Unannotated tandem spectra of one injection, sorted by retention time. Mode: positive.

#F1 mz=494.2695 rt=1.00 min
146.0570 | 30,
188.0691 | 55,
198.1107 | 59,
212.1252 | 62,
216.1216 | 52,
230.1381 | 100,
263.1729 | 90,
311.1920 | 59,
313.1360 | 38,
410.2291 | 49

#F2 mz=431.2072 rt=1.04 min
110.0723 | 14,
136.0745 | 25,
140.0165 | 21,
146.0591 | 35,
182.0266 | 12,
184.0414 | 12,
188.0703 | 100,
201.1237 | 19,
203.1012 | 46,
205.0964 | 20

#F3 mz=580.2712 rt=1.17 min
101.0680 | 16,
116.0683 | 16,
127.0379 | 14,
201.1167 | 13,
213.1227 | 100,
218.0780 | 18,
240.0988 | 20,
257.1106 | 16,
281.1083 | 19,
351.1271 | 13

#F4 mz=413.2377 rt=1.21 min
129.1009 | 30,
166.0901 | 27,
171.1108 | 100,
185.0904 | 27,
199.1060 | 51,
203.0996 | 27,
214.1242 | 26,
215.1375 | 69,
284.1217 | 28,
312.1900 | 35

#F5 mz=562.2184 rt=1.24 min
168.0685 | 10,
172.0630 | 12,
179.0791 | 13,
187.1075 | 100,
188.0728 | 13,
188.1089 | 17,
199.0689 | 10,
217.0803 | 15,
245.0786 | 30,
247.1440 | 10

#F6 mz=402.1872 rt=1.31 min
110.0699 | 100,
136.0751 | 59,
165.0530 | 29,
181.1089 | 26,
182.0796 | 16,
187.1066 | 26,
209.1010 | 27,
248.1129 | 32,
266.1256 | 57,
337.1650 | 19

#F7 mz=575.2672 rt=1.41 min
145.0521 | 28,
152.0700 | 29,
169.0960 | 30,
186.1231 | 100,
187.1257 | 31,
200.0715 | 33,
214.1200 | 33,
218.0814 | 31,
245.0770 | 52,
329.1437 | 28

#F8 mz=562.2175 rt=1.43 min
187.1064 | 100,
188.1106 | 14,
192.0666 | 11,
217.0807 | 61,
223.1246 | 11,
245.0759 | 60,
246.0772 | 12,
272.1258 | 15,
318.1455 | 16,
397.1953 | 11

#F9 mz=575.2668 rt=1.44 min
169.0970 | 33,
186.1222 | 100,
214.1170 | 50,
215.1211 | 20,
215.1402 | 16,
217.0806 | 36,
226.0911 | 14,
229.1160 | 27,
245.0762 | 28,
329.1487 | 33

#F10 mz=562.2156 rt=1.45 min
104.0514 | 12,
187.1062 | 100,
188.1132 | 13,
189.1160 | 13,
195.0847 | 8,
217.0819 | 34,
245.0751 | 49,
246.0772 | 10,
251.1029 | 10,
309.1558 | 8

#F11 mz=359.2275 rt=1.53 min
131.0449 | 20,
140.0165 | 34,
143.1180 | 25,
144.1204 | 22,
164.1032 | 22,
171.1105 | 20,
171.9885 | 100,
184.0442 | 26,
185.1644 | 53,
213.9958 | 20

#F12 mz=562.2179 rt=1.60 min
173.0920 | 9,
187.1067 | 100,
188.1087 | 17,
199.0709 | 10,
217.0819 | 36,
245.0771 | 36,
246.0748 | 8,
252.0967 | 11,
318.1496 | 12,
330.1077 | 9

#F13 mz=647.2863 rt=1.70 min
178.0619 | 13,
201.1214 | 28,
202.1287 | 13,
231.0955 | 100,
232.1010 | 16,
298.1382 | 34,
332.1460 | 11,
383.1538 | 16,
399.1810 | 19,
611.2543 | 11

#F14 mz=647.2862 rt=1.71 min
126.0544 | 17,
143.0814 | 14,
201.1210 | 55,
229.1176 | 15,
231.0957 | 100,
298.1402 | 30,
316.1523 | 34,
332.1414 | 24,
383.1554 | 15,
399.1875 | 28

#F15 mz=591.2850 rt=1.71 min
198.0911 | 28,
198.1141 | 24,
203.1000 | 25,
215.1375 | 100,
216.1216 | 36,
293.1120 | 29,
323.1202 | 22,
341.1343 | 35,
408.1713 | 23,
507.2415 | 23

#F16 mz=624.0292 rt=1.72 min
331.9521 | 3,
393.9692 | 5,
413.9726 | 3,
455.9878 | 3,
475.9926 | 4,
477.9867 | 5,
540.0046 | 14,
558.0143 | 6,
622.0287 | 100,
624.0327 | 2

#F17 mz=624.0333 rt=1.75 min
331.9535 | 2,
393.9685 | 3,
413.9738 | 2,
455.9878 | 2,
475.9911 | 4,
477.9881 | 6,
540.0045 | 13,
558.0151 | 5,
622.0286 | 100,
624.0325 | 3

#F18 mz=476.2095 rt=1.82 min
129.1050 | 25,
195.0108 | 100,
201.1208 | 30,
220.1088 | 40,
221.9946 | 24,
237.1315 | 42,
251.1475 | 30,
264.0923 | 31,
379.1585 | 45,
476.2116 | 62

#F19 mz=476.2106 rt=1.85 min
154.0591 | 26,
166.0605 | 25,
195.0116 | 100,
227.1014 | 24,
236.1010 | 26,
237.1325 | 42,
276.1492 | 24,
300.1528 | 23,
379.1583 | 24,
476.2086 | 60

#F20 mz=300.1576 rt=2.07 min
143.0436 | 14,
153.0715 | 16,
171.0815 | 20,
181.0450 | 17,
199.0751 | 44,
213.0876 | 25,
241.0832 | 15,
267.0324 | 14,
277.0102 | 15,
300.1580 | 100

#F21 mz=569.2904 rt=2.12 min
164.1067 | 9,
165.1095 | 8,
196.1353 | 7,
245.1824 | 9,
323.1953 | 100,
324.1974 | 10,
353.2087 | 11,
369.1418 | 7,
371.2167 | 8,
389.2297 | 9

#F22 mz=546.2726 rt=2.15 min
157.1057 | 21,
159.0786 | 37,
185.1664 | 23,
213.1567 | 24,
229.1534 | 100,
242.0754 | 35,
245.1129 | 20,
247.1248 | 34,
300.1544 | 24,
366.0688 | 20

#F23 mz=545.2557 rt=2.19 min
159.0739 | 70,
187.0740 | 68,
202.0834 | 23,
229.1536 | 100,
242.0787 | 34,
247.1290 | 51,
272.1621 | 25,
300.1548 | 51,
397.1629 | 23,
527.2503 | 24

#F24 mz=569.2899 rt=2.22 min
164.1055 | 23,
196.1327 | 18,
204.0509 | 14,
210.1119 | 12,
245.1856 | 15,
323.1963 | 100,
324.1999 | 20,
353.2055 | 19,
371.2153 | 25,
389.2288 | 13

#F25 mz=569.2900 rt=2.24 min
164.1074 | 15,
196.1324 | 23,
204.0496 | 10,
245.1846 | 10,
277.1908 | 9,
323.1956 | 100,
324.1986 | 19,
353.2072 | 17,
371.2170 | 17,
389.2312 | 10

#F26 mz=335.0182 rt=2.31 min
136.0731 | 15,
140.0161 | 17,
141.0234 | 27,
142.0299 | 33,
143.9906 | 13,
169.9725 | 12,
171.9874 | 100,
173.1300 | 19,
173.9809 | 16,
184.0437 | 27

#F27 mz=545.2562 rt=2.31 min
138.0559 | 18,
155.0818 | 16,
159.0922 | 16,
185.0550 | 14,
212.1059 | 18,
229.1528 | 100,
230.1561 | 18,
247.1271 | 18,
286.1774 | 25,
317.1108 | 15

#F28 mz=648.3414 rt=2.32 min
187.1069 | 100,
201.1217 | 43,
216.1222 | 35,
229.1157 | 24,
231.0957 | 80,
293.1852 | 30,
298.1367 | 29,
321.1801 | 36,
378.2027 | 24,
408.2112 | 34

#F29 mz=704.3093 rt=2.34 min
231.0978 | 100,
274.1008 | 16,
286.1372 | 11,
332.1422 | 21,
343.1212 | 16,
355.1577 | 13,
383.1654 | 12,
428.2077 | 12,
456.2047 | 19,
704.3085 | 20

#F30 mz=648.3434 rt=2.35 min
180.1000 | 25,
187.1067 | 100,
201.1218 | 74,
216.1217 | 40,
231.0956 | 84,
234.1338 | 29,
274.1411 | 45,
293.1853 | 35,
311.1957 | 38,
408.2135 | 31

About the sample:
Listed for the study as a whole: Homo sapiens, Rattus norvegicus
Acquired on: maXis
Preparation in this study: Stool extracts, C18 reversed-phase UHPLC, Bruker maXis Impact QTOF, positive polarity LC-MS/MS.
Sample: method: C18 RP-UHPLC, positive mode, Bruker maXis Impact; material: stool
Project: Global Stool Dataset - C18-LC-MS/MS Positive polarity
